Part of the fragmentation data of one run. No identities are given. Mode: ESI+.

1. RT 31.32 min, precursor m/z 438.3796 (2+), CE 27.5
<peaks>
62.983 (32)
71.086 (29)
80.949 (65)
89.060 (768)
90.977 (85)
97.005 (39)
97.009 (63)
98.919 (24)
107.071 (43)
107.967 (43)
133.086 (999)
149.117 (90)
151.097 (108)
158.964 (33)
177.113 (189)
183.175 (34)
195.123 (106)
216.923 (44)
227.201 (52)
229.475 (24)
239.149 (993)
</peaks>

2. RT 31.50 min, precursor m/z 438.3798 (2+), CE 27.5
<peaks>
62.983 (27)
80.949 (90)
89.060 (656)
90.977 (70)
97.007 (118)
107.071 (79)
107.967 (51)
133.086 (851)
149.118 (84)
151.097 (106)
158.964 (70)
177.113 (161)
183.175 (22)
195.123 (73)
198.957 (26)
216.923 (73)
221.140 (21)
226.952 (23)
227.201 (38)
229.474 (28)
239.149 (999)
710.355 (21)
</peaks>

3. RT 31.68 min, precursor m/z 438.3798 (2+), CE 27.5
<peaks>
65.630 (317)
71.086 (23)
80.949 (117)
89.060 (731)
90.977 (89)
97.006 (48)
97.009 (47)
107.071 (61)
107.967 (71)
133.086 (978)
149.118 (108)
151.097 (127)
158.964 (74)
177.113 (152)
183.175 (34)
195.123 (97)
216.923 (113)
226.952 (45)
227.201 (59)
239.149 (999)
243.942 (27)
553.098 (22)
</peaks>

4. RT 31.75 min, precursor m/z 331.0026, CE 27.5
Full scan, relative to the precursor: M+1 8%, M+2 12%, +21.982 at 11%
<peaks>
66.072 (29)
80.949 (114)
98.985 (999)
100.989 (20)
116.995 (21)
159.042 (232)
174.993 (62)
176.990 (122)
178.902 (74)
237.047 (23)
</peaks>

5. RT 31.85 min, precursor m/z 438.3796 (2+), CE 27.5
<peaks>
62.983 (44)
71.086 (23)
80.949 (74)
89.060 (680)
90.977 (63)
97.005 (32)
97.008 (95)
107.071 (45)
107.967 (50)
133.086 (929)
149.118 (76)
151.097 (100)
158.964 (71)
175.955 (25)
177.112 (170)
183.175 (38)
195.123 (94)
216.923 (95)
226.952 (31)
227.201 (26)
229.472 (24)
239.149 (999)
</peaks>

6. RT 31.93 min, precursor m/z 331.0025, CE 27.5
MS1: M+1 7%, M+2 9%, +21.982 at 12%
<peaks>
66.073 (27)
66.075 (24)
80.949 (119)
98.985 (999)
100.989 (24)
116.995 (22)
159.021 (22)
159.042 (221)
174.992 (73)
176.990 (120)
178.902 (84)
237.047 (24)
</peaks>

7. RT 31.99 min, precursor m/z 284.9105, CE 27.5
<peaks>
62.983 (321)
63.000 (784)
80.949 (734)
81.011 (144)
90.977 (313)
97.007 (27)
98.985 (585)
125.000 (694)
130.970 (37)
148.936 (30)
149.019 (32)
158.964 (31)
159.042 (147)
160.977 (999)
185.058 (99)
186.992 (90)
216.923 (32)
221.035 (162)
222.969 (813)
283.027 (46)
</peaks>

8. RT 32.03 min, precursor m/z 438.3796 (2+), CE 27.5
<peaks>
71.086 (24)
80.949 (126)
89.060 (798)
90.977 (78)
97.007 (133)
102.128 (42)
107.071 (58)
107.967 (58)
128.954 (25)
133.086 (988)
149.118 (122)
151.097 (91)
158.964 (59)
177.113 (148)
195.123 (83)
216.923 (82)
226.952 (26)
227.201 (50)
229.471 (26)
239.149 (999)
243.942 (28)
757.968 (31)
</peaks>

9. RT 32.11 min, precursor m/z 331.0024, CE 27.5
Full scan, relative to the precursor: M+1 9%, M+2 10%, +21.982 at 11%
<peaks>
66.073 (46)
80.949 (102)
98.985 (999)
100.989 (22)
116.995 (25)
159.042 (232)
174.992 (70)
176.990 (134)
178.902 (68)
215.084 (24)
</peaks>

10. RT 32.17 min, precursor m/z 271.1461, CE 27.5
<peaks>
57.071 (313)
69.071 (21)
95.050 (26)
95.086 (32)
97.007 (28)
97.065 (22)
109.102 (30)
111.081 (20)
113.060 (41)
123.042 (21)
123.081 (41)
135.003 (176)
147.117 (27)
149.133 (20)
159.021 (999)
176.908 (43)
197.079 (52)
215.084 (216)
219.079 (232)
254.113 (51)
</peaks>

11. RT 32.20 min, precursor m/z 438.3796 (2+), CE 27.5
<peaks>
66.580 (106)
80.949 (87)
85.102 (21)
87.045 (23)
89.060 (633)
90.977 (69)
97.007 (30)
102.128 (25)
107.071 (66)
107.967 (63)
128.954 (22)
133.086 (917)
149.118 (107)
151.097 (105)
158.965 (52)
175.955 (21)
177.113 (159)
195.123 (83)
216.923 (91)
226.952 (29)
239.149 (999)
243.941 (20)
</peaks>

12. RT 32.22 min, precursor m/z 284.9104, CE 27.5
<peaks>
62.983 (305)
63.000 (853)
80.949 (773)
81.011 (178)
90.977 (346)
95.086 (26)
98.985 (644)
123.057 (21)
125.000 (702)
130.969 (32)
148.935 (22)
149.019 (39)
158.964 (30)
159.042 (106)
160.977 (999)
185.058 (118)
186.993 (101)
216.923 (27)
217.082 (25)
221.034 (161)
222.969 (843)
283.027 (68)
</peaks>

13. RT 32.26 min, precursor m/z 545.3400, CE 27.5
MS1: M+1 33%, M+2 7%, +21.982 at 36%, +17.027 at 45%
<peaks>
57.071 (39)
90.977 (197)
97.006 (36)
97.009 (27)
158.964 (135)
178.902 (67)
204.954 (47)
226.952 (98)
227.047 (35)
232.910 (175)
251.047 (76)
272.941 (25)
300.897 (76)
307.110 (360)
363.172 (999)
367.167 (40)
419.235 (203)
423.230 (232)
433.215 (108)
479.293 (69)
489.277 (78)
545.338 (26)
</peaks>

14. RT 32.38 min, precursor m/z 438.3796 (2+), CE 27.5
<peaks>
65.630 (303)
71.086 (28)
80.949 (141)
89.060 (716)
90.977 (64)
97.008 (86)
102.128 (30)
107.071 (46)
107.967 (52)
133.086 (999)
149.118 (93)
151.097 (101)
158.964 (58)
177.112 (183)
183.175 (30)
195.123 (74)
216.923 (107)
227.201 (48)
234.895 (21)
239.149 (971)
243.943 (21)
256.619 (20)
</peaks>

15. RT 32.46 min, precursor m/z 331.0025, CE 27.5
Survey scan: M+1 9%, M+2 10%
<peaks>
66.074 (43)
80.949 (111)
90.977 (25)
98.985 (999)
100.989 (24)
116.995 (20)
159.042 (233)
174.993 (62)
176.990 (147)
178.902 (74)
215.083 (21)
</peaks>

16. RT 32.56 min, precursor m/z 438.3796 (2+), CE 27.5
<peaks>
66.011 (144)
66.013 (93)
80.949 (56)
89.060 (746)
90.977 (44)
97.008 (74)
98.919 (57)
102.128 (38)
107.071 (61)
107.967 (32)
133.086 (802)
149.118 (68)
151.097 (107)
158.965 (44)
177.113 (185)
195.123 (130)
216.923 (53)
234.894 (36)
239.149 (999)
243.942 (32)
511.754 (26)
527.683 (27)
</peaks>

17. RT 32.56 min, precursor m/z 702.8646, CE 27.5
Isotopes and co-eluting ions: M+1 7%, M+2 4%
<peaks>
90.977 (139)
158.964 (195)
226.952 (999)
294.939 (22)
362.927 (53)
</peaks>

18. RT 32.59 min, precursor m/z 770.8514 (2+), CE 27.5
<peaks>
158.964 (121)
226.952 (999)
294.939 (70)
362.927 (256)
430.915 (112)
</peaks>

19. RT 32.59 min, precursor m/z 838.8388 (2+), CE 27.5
<peaks>
158.964 (113)
226.952 (999)
294.939 (107)
362.927 (503)
430.915 (284)
498.902 (42)
566.890 (25)
</peaks>

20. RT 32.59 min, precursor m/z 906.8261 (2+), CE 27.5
<peaks>
158.964 (110)
226.952 (999)
294.939 (106)
362.927 (517)
430.915 (362)
498.902 (66)
566.890 (40)
634.877 (21)
702.865 (20)
</peaks>

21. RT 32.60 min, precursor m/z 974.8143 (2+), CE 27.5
<peaks>
158.964 (119)
226.952 (999)
294.939 (128)
362.927 (678)
430.915 (562)
498.902 (115)
566.890 (76)
634.877 (44)
702.863 (38)
770.852 (22)
</peaks>

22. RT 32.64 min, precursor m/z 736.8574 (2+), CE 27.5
<peaks>
158.964 (298)
226.952 (999)
227.955 (24)
294.939 (68)
362.927 (343)
430.915 (301)
498.902 (66)
566.890 (31)
</peaks>

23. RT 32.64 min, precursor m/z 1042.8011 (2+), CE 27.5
<peaks>
158.964 (129)
226.952 (999)
294.939 (128)
362.927 (824)
430.915 (877)
498.902 (220)
566.890 (143)
634.877 (79)
702.864 (77)
770.852 (55)
838.839 (34)
</peaks>

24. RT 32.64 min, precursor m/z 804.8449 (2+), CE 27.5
<peaks>
158.964 (302)
226.952 (999)
227.955 (23)
294.939 (77)
362.927 (422)
430.915 (445)
498.902 (126)
566.890 (86)
634.876 (36)
702.866 (21)
</peaks>

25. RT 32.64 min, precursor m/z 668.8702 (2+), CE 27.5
<peaks>
97.008 (29)
158.964 (324)
226.952 (999)
294.939 (66)
362.927 (287)
430.915 (191)
498.902 (31)
</peaks>

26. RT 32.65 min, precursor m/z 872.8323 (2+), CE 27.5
<peaks>
158.964 (294)
226.952 (999)
294.939 (64)
362.927 (405)
430.915 (524)
431.919 (24)
498.902 (176)
566.890 (149)
634.877 (93)
702.865 (60)
770.851 (24)
</peaks>

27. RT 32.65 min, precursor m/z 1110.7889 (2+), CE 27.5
<peaks>
158.964 (133)
226.952 (848)
294.939 (127)
362.927 (809)
430.915 (999)
498.902 (290)
566.890 (195)
634.877 (102)
702.865 (113)
770.852 (77)
838.840 (52)
906.826 (30)
974.815 (20)
</peaks>

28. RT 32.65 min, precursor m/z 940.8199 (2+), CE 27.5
<peaks>
158.964 (338)
226.952 (999)
294.939 (73)
362.927 (431)
430.915 (591)
498.902 (226)
566.890 (233)
634.877 (152)
702.864 (151)
770.851 (74)
838.841 (37)
</peaks>

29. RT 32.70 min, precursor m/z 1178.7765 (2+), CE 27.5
<peaks>
226.952 (726)
294.939 (80)
362.927 (684)
430.915 (999)
498.902 (342)
566.890 (272)
634.877 (141)
702.864 (141)
770.852 (108)
838.839 (62)
906.828 (54)
1042.802 (23)
</peaks>

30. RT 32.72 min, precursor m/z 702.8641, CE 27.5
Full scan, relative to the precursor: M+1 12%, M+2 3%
<peaks>
90.977 (126)
158.964 (203)
226.952 (999)
294.939 (29)
362.927 (64)
</peaks>

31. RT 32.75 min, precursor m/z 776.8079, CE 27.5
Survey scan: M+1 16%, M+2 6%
<peaks>
68.095 (37)
69.094 (32)
90.977 (88)
97.008 (148)
146.189 (35)
158.964 (60)
211.134 (35)
226.952 (96)
232.908 (226)
242.927 (37)
300.896 (999)
368.884 (494)
415.088 (38)
435.246 (35)
436.871 (280)
501.185 (35)
504.856 (33)
520.029 (38)
543.259 (35)
568.305 (36)
607.309 (36)
747.241 (34)
</peaks>

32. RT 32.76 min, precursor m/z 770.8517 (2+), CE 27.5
<peaks>
158.964 (119)
226.952 (999)
294.939 (69)
362.927 (288)
430.915 (123)
</peaks>

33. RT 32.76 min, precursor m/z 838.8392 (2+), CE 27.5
<peaks>
158.964 (118)
226.952 (999)
294.939 (101)
362.927 (513)
430.915 (308)
498.902 (54)
566.890 (31)
</peaks>

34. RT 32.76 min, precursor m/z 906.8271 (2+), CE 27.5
<peaks>
158.964 (136)
226.952 (999)
294.940 (97)
362.927 (525)
430.915 (375)
498.902 (71)
566.889 (43)
634.878 (22)
702.864 (25)
</peaks>

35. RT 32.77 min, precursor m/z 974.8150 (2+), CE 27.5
<peaks>
158.964 (109)
226.952 (999)
294.940 (116)
362.927 (700)
430.915 (569)
498.902 (125)
566.890 (62)
634.878 (58)
702.864 (43)
770.853 (24)
</peaks>

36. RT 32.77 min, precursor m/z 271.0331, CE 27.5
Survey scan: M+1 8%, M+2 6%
<peaks>
57.071 (99)
92.125 (95)
95.910 (101)
97.007 (275)
102.864 (102)
135.003 (999)
159.021 (264)
161.839 (92)
217.195 (106)
</peaks>

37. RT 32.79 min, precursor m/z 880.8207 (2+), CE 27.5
<peaks>
158.964 (379)
174.938 (173)
200.952 (64)
226.952 (999)
228.585 (127)
242.926 (399)
264.316 (60)
294.939 (79)
336.928 (150)
362.927 (525)
378.901 (174)
430.914 (677)
446.890 (227)
498.902 (270)
566.891 (226)
582.865 (59)
634.876 (120)
702.867 (133)
1019.735 (65)
1214.685 (63)
1253.477 (66)
1478.255 (67)
</peaks>

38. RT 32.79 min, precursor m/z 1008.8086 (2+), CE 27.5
<peaks>
153.990 (27)
158.964 (361)
226.952 (999)
240.372 (27)
242.926 (40)
294.940 (33)
330.653 (30)
362.927 (406)
430.914 (466)
498.901 (200)
566.891 (264)
567.886 (27)
634.832 (35)
634.875 (189)
702.865 (170)
770.855 (57)
838.840 (52)
1424.171 (31)
1470.554 (37)
1555.986 (31)
1730.871 (38)
1761.356 (33)
</peaks>

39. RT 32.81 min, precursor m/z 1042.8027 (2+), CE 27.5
<peaks>
158.964 (118)
226.952 (999)
294.940 (144)
362.927 (841)
430.915 (898)
430.945 (23)
498.902 (233)
566.891 (118)
634.879 (43)
702.865 (48)
770.853 (28)
838.842 (23)
</peaks>

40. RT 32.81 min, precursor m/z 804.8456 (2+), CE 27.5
<peaks>
114.352 (21)
158.964 (371)
226.952 (999)
227.955 (20)
228.626 (42)
228.637 (41)
268.965 (24)
294.939 (86)
362.927 (417)
363.930 (28)
427.139 (21)
430.915 (482)
430.942 (36)
431.919 (27)
498.901 (152)
566.889 (92)
634.879 (51)
638.792 (24)
702.865 (30)
746.231 (21)
1347.451 (21)
1446.003 (22)
</peaks>

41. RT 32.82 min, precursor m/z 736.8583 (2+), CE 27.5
<peaks>
115.916 (21)
129.749 (21)
133.544 (22)
141.264 (21)
154.304 (21)
158.964 (301)
168.497 (22)
215.739 (21)
226.952 (999)
286.308 (22)
294.940 (83)
345.480 (22)
362.927 (368)
430.915 (301)
451.261 (21)
498.420 (22)
498.903 (80)
566.890 (60)
873.716 (27)
1266.714 (25)
1326.606 (25)
1404.023 (26)
</peaks>

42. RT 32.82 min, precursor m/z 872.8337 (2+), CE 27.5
<peaks>
155.206 (23)
158.965 (288)
220.613 (22)
226.380 (22)
226.952 (999)
229.286 (22)
267.294 (22)
294.940 (75)
300.021 (24)
362.927 (404)
367.451 (22)
430.915 (507)
431.920 (34)
486.795 (23)
498.905 (133)
517.220 (23)
566.891 (135)
634.880 (97)
702.867 (67)
709.285 (26)
988.431 (22)
1299.823 (27)
</peaks>

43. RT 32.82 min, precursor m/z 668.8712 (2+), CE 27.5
<peaks>
97.007 (332)
97.010 (88)
158.964 (302)
160.589 (47)
226.952 (999)
228.914 (73)
285.632 (42)
294.938 (56)
359.013 (44)
360.017 (41)
362.927 (276)
406.630 (43)
418.436 (43)
430.915 (205)
447.914 (44)
488.518 (45)
665.814 (43)
706.361 (42)
828.171 (54)
872.795 (46)
1073.975 (57)
1221.333 (51)
</peaks>

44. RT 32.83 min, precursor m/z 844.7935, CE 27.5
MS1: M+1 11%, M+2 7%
<peaks>
70.947 (48)
85.942 (42)
86.993 (50)
90.977 (225)
97.005 (93)
97.009 (170)
155.996 (53)
158.964 (172)
185.156 (47)
226.952 (342)
232.898 (70)
232.908 (192)
242.926 (78)
245.046 (48)
263.129 (58)
265.285 (48)
300.896 (999)
368.884 (759)
436.871 (684)
504.858 (175)
605.447 (57)
791.537 (61)
</peaks>

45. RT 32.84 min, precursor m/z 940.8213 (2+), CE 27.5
<peaks>
149.785 (39)
158.964 (375)
179.444 (39)
212.110 (37)
226.952 (999)
228.693 (67)
228.703 (69)
242.926 (77)
294.939 (48)
327.238 (39)
362.927 (353)
430.915 (555)
498.901 (145)
556.946 (42)
565.131 (41)
566.891 (153)
634.876 (183)
670.943 (41)
702.865 (94)
770.859 (80)
1544.469 (42)
</peaks>

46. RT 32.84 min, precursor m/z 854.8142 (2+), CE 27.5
<peaks>
134.085 (38)
158.964 (125)
169.472 (32)
173.176 (33)
174.938 (93)
226.952 (594)
242.926 (999)
305.212 (40)
307.195 (38)
310.914 (213)
362.927 (266)
378.901 (457)
430.915 (81)
446.890 (262)
564.816 (49)
774.194 (51)
787.344 (42)
822.146 (42)
857.962 (45)
1174.914 (43)
1366.480 (42)
</peaks>

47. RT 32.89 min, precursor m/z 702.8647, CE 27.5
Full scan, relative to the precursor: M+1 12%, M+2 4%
<peaks>
90.977 (129)
97.006 (39)
158.964 (179)
226.952 (999)
362.927 (69)
</peaks>

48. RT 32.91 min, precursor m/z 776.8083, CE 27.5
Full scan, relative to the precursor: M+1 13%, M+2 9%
<peaks>
65.895 (544)
65.897 (71)
90.977 (192)
97.007 (217)
97.010 (39)
158.964 (68)
167.176 (39)
199.065 (41)
226.952 (100)
232.898 (83)
232.908 (218)
248.759 (50)
300.896 (999)
300.968 (50)
366.916 (45)
368.884 (599)
436.871 (276)
480.335 (46)
486.696 (48)
705.587 (45)
718.974 (43)
</peaks>

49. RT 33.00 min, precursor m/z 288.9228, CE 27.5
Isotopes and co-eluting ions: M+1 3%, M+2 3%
<peaks>
90.977 (999)
97.008 (66)
220.935 (148)
</peaks>

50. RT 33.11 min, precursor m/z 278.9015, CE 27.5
<peaks>
57.071 (114)
76.909 (21)
80.949 (151)
90.977 (24)
97.006 (37)
97.009 (44)
128.900 (22)
149.024 (594)
164.921 (999)
191.071 (61)
209.081 (78)
</peaks>

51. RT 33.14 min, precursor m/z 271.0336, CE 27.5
<peaks>
57.071 (331)
71.050 (198)
97.008 (999)
103.997 (205)
119.091 (226)
125.103 (179)
132.011 (175)
135.003 (401)
138.098 (204)
156.840 (235)
166.182 (173)
169.210 (220)
198.078 (197)
228.924 (460)
256.830 (226)
263.174 (253)
</peaks>

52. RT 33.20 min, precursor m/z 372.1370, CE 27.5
<peaks>
90.977 (932)
97.005 (515)
97.008 (792)
98.985 (999)
174.993 (660)
179.104 (335)
216.762 (338)
228.895 (389)
286.738 (334)
327.079 (476)
334.872 (370)
338.220 (402)
358.909 (357)
</peaks>

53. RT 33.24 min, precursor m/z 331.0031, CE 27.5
<peaks>
80.949 (125)
97.006 (102)
97.009 (199)
98.985 (999)
154.899 (59)
159.042 (141)
174.992 (61)
176.990 (149)
302.869 (247)
322.092 (67)
</peaks>

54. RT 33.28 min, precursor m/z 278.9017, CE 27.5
<peaks>
57.071 (163)
80.949 (371)
87.045 (32)
90.977 (36)
97.006 (72)
97.009 (28)
149.024 (702)
158.913 (80)
164.921 (999)
165.209 (29)
180.895 (52)
191.070 (96)
209.082 (131)
219.058 (34)
</peaks>

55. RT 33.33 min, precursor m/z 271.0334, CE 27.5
<peaks>
58.040 (362)
58.964 (276)
69.080 (288)
75.070 (261)
82.945 (301)
95.086 (385)
97.008 (999)
132.177 (308)
135.003 (520)
142.094 (314)
159.021 (395)
164.921 (707)
201.807 (320)
268.285 (321)
</peaks>

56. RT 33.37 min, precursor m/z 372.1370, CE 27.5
<peaks>
90.977 (725)
97.006 (859)
97.009 (810)
98.985 (999)
118.002 (480)
159.923 (518)
174.993 (893)
179.821 (415)
239.291 (369)
243.892 (420)
312.233 (462)
327.078 (947)
</peaks>

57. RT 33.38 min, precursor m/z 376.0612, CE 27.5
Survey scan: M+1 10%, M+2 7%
<peaks>
66.029 (999)
66.031 (425)
90.977 (149)
97.007 (528)
164.921 (216)
244.783 (134)
253.866 (127)
282.704 (151)
312.792 (131)
325.973 (134)
367.264 (147)
</peaks>

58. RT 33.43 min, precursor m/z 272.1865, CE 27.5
<peaks>
58.066 (232)
63.946 (194)
67.039 (169)
73.029 (401)
90.977 (933)
97.007 (501)
168.827 (205)
187.846 (204)
195.138 (999)
209.155 (214)
237.185 (246)
254.307 (240)
255.159 (590)
255.232 (376)
</peaks>

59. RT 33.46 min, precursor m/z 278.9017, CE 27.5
<peaks>
50.987 (31)
57.071 (222)
80.949 (626)
87.045 (59)
90.977 (60)
97.008 (70)
98.100 (37)
147.043 (35)
149.024 (852)
158.913 (113)
164.921 (999)
167.035 (53)
180.895 (90)
191.071 (100)
202.905 (41)
209.081 (147)
219.057 (68)
</peaks>

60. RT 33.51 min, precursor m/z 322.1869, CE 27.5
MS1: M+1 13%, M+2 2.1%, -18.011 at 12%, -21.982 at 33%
<peaks>
90.977 (319)
97.006 (999)
150.982 (269)
180.895 (779)
187.097 (570)
257.763 (313)
</peaks>

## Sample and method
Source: Homo sapiens
Instrument: Thermo Q Exactive Orbitrap
Preparation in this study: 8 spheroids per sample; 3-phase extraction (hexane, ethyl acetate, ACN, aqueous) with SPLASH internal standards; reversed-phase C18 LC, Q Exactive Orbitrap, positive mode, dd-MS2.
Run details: method: ACN phase; reversed phase C18; positive mode; strain: TERT-hWA; treatment: adipogenic differentiation cocktail; extract: ACN phase; time: day 0; material: Adipocyte spheroids
Title: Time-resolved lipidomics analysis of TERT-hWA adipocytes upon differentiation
